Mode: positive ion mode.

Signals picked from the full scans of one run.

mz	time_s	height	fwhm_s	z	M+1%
267.122	551	3.2e1	9	-	-
404.210	551	3.0e1	6	-	-
115.966	551	2.2e1	24	-	-
111.520	551	1.6e1	18	-	-
389.186	552	3.1e1	4	-	-
486.098	552	2.0e1	4	-	-
796.349	552	1.3e1	5	-	-
488.269	552	1.1e1	4	-	-
141.993	553	8.1e0	3	-	-
184.987	553	1.7e1	3	-	-
475.251	553	1.3e1	12	-	-
171.998	553	1.0e1	5	-	-
139.028	553	8.1e0	4	-	-
169.982	554	1.7e1	7	-	-
126.962	554	9.5e0	6	-	-
143.960	556	1.7e1	5	-	-
137.984	556	9.1e0	3	-	-
241.886	557	2.3e1	10	-	-
288.292	557	1.5e1	3	-	-
417.241	557	1.2e1	3	-	-
113.017	557	1.1e1	6	-	-
159.963	557	1.0e1	4	-	-
112.967	559	1.1e1	4	-	-
112.517	559	9.1e0	6	-	-
111.982	559	2.0e1	5	-	-
145.935	559	1.4e1	6	-	-
337.278	560	1.5e1	3	1	33
140.994	560	1.3e1	5	-	-
139.988	561	2.0e1	3	-	-
115.967	561	1.8e1	5	-	-
158.005	561	9.1e0	4	-	-
110.018	562	3.3e1	27	-	-
143.958	562	1.3e1	3	-	-
111.984	563	2.7e1	5	-	-
114.971	563	1.1e1	4	-	-
275.200	563	9.0e0	7	-	-
111.980	565	1.7e1	4	-	-
171.996	566	1.5e1	5	-	-
117.963	566	9.8e0	6	-	-
111.519	566	2.0e1	5	-	-
417.248	567	1.2e1	5	-	-
154.992	568	2.2e1	14	-	-
171.991	568	1.2e1	4	-	-
113.016	568	1.1e1	5	-	-
115.963	568	2.1e1	8	-	-
139.024	568	1.0e1	4	-	-
158.003	568	9.1e0	6	-	-
184.982	569	1.8e1	5	-	-
141.959	571	3.3e1	6	-	-
139.988	571	3.2e1	10	-	-
159.972	571	1.5e1	4	-	-
241.888	571	1.9e1	4	-	-
113.013	572	9.1e0	5	-	-
330.263	574	9.3e0	7	-	-
139.021	574	9.1e0	4	-	-
126.959	575	1.3e1	5	-	-
184.987	575	2.5e1	5	-	-
337.274	576	1.1e1	8	-	-
433.237	576	9.1e0	8	-	-
111.984	577	2.0e1	11	-	-
169.984	579	1.7e1	4	-	-
140.996	580	1.1e1	14	-	-
114.971	580	1.1e1	8	-	-
158.001	580	9.1e0	5	-	-
139.992	582	2.8e1	12	-	-
115.964	582	1.4e1	5	-	-
182.987	584	1.8e1	7	-	-
158.005	585	8.5e0	3	-	-
186.962	585	3.8e1	4	-	-
128.953	586	4.4e1	29	-	-
112.517	586	1.3e1	5	-	-
417.245	586	8.1e0	6	-	-
176.974	587	8.7e0	6	-	-
115.967	588	2.3e1	10	-	-
183.078	589	1.2e1	3	-	-
159.971	589	1.1e1	7	-	-
337.285	589	1.0e1	7	-	-
223.998	589	1.0e1	4	-	-
333.205	589	8.1e0	5	-	-
130.968	590	4.7e1	21	-	-
111.985	590	2.0e1	4	-	-
110.020	590	2.7e1	8	-	-
156.967	590	8.1e0	9	-	-
171.997	591	9.1e0	5	-	-
182.983	592	2.0e1	4	-	-
241.882	592	1.9e1	4	-	-
143.960	594	1.6e1	7	-	-
117.959	594	1.1e1	5	-	-
112.520	594	1.0e1	4	-	-
111.983	595	2.0e1	11	-	-
154.990	595	1.9e1	8	-	-
153.987	596	8.6e0	4	-	-
145.937	597	9.2e0	5	-	-
113.014	598	1.4e1	28	-	-
183.081	598	1.0e1	5	-	-
143.966	600	1.5e1	3	-	-
258.899	601	9.1e0	5	-	-
165.989	602	8.1e0	4	-	-
337.240	603	1.1e1	4	-	-
415.214	604	1.9e1	7	-	-
113.017	604	1.1e1	8	-	-
154.991	605	2.3e1	15	-	-
460.280	605	2.1e1	3	1	29
140.995	605	1.9e1	4	-	-
171.996	605	1.2e1	5	-	-
110.018	606	2.8e1	13	-	-
241.888	606	1.8e1	22	-	-
186.956	606	3.5e1	5	-	-
446.274	606	1.2e1	3	-	-
115.965	607	2.0e1	22	-	-
112.957	607	1.2e1	5	-	-
141.961	608	3.3e1	4	-	-
184.988	608	2.1e1	8	-	-
186.961	609	4.2e1	4	-	-
139.989	609	3.5e1	35	-	-
337.237	609	1.8e1	5	-	-
446.250	610	1.5e1	3	-	-
114.971	610	9.6e0	3	-	-
165.991	610	8.1e0	9	-	-
694.402	611	2.9e1	3	-	-
110.020	611	2.8e1	3	-	-
415.219	611	2.4e1	6	-	-
111.518	611	1.9e1	7	-	-
169.980	611	1.7e1	12	-	-
156.966	611	9.1e0	4	-	-
678.384	612	8.1e0	4	-	-
186.962	614	3.8e1	8	-	-
261.219	614	1.5e1	5	-	-
368.143	614	1.5e1	3	-	-
112.962	614	1.1e1	3	-	-
731.281	615	1.7e1	3	-	-
677.390	615	1.4e1	4	-	-
140.999	615	1.3e1	8	-	-
695.416	616	1.7e1	8	-	-
113.016	616	1.2e1	14	-	-
571.233	616	1.1e1	4	-	-
171.996	616	1.0e1	3	-	-
139.024	616	1.0e1	3	-	-
182.979	616	1.9e1	4	-	-
704.336	617	8.1e0	6	-	-
660.383	618	2.1e1	5	-	-
733.290	618	1.4e1	6	-	-
731.294	619	3.1e1	6	-	-
335.254	620	3.2e1	7	-	-
368.145	620	2.7e1	10	-	-
184.986	620	2.4e1	3	-	-
660.373	621	1.4e1	4	-	-
519.331	621	3.8e1	5	-	-
366.146	621	2.5e1	10	-	-
140.997	621	1.4e1	4	-	-
732.286	622	1.5e1	4	-	-
569.240	622	1.5e1	5	-	-
241.881	622	1.8e1	6	-	-
154.995	623	1.9e1	5	-	-
184.982	623	1.8e1	3	-	-
346.298	623	9.4e0	6	-	-
153.977	623	1.2e1	4	-	-
165.986	623	9.1e0	5	-	-
128.955	624	3.5e1	6	-	-
142.992	624	1.0e1	4	-	-
571.239	625	1.0e1	3	-	-
660.358	626	2.5e1	4	-	-
366.651	626	1.6e1	6	-	-
706.346	626	1.4e1	3	-	-
243.213	626	1.2e1	4	-	-
705.335	626	1.9e1	4	-	-
358.161	626	1.0e1	6	-	-
154.991	627	1.9e1	7	-	-
368.646	627	1.3e1	5	-	-
262.222	627	1.2e1	4	-	-
569.235	627	1.4e1	5	-	-
112.519	627	1.2e1	8	-	-
261.227	628	4.3e1	3	-	-
186.959	629	3.3e1	11	-	-
705.833	629	1.1e1	2	-	-
101.074	629	1.0e1	8	-	-
492.257	630	9.1e0	4	-	-
520.291	630	4.5e1	4	-	-
112.515	631	1.5e1	12	-	-
477.283	632	4.1e1	5	-	-
111.983	632	2.0e1	22	-	-
130.970	633	3.1e1	6	-	-
731.303	633	4.6e1	7	-	-
497.313	633	2.7e1	4	-	-
732.289	633	1.8e1	4	-	-
241.888	633	1.7e1	6	-	-
516.313	633	1.1e1	5	-	-
139.021	633	1.0e1	4	-	-
366.150	634	1.7e1	6	-	-
515.320	634	1.7e1	7	-	-
112.518	634	1.5e1	4	-	-
165.989	634	9.5e0	5	-	-
705.326	634	2.0e1	9	-	-
572.245	634	8.1e0	3	-	-
732.302	635	2.4e1	6	-	-
498.305	635	1.3e1	3	-	-
261.224	635	4.7e1	11	-	-
113.016	635	9.1e0	2	-	-
492.268	636	2.0e1	5	-	-
140.999	636	1.7e1	10	-	-
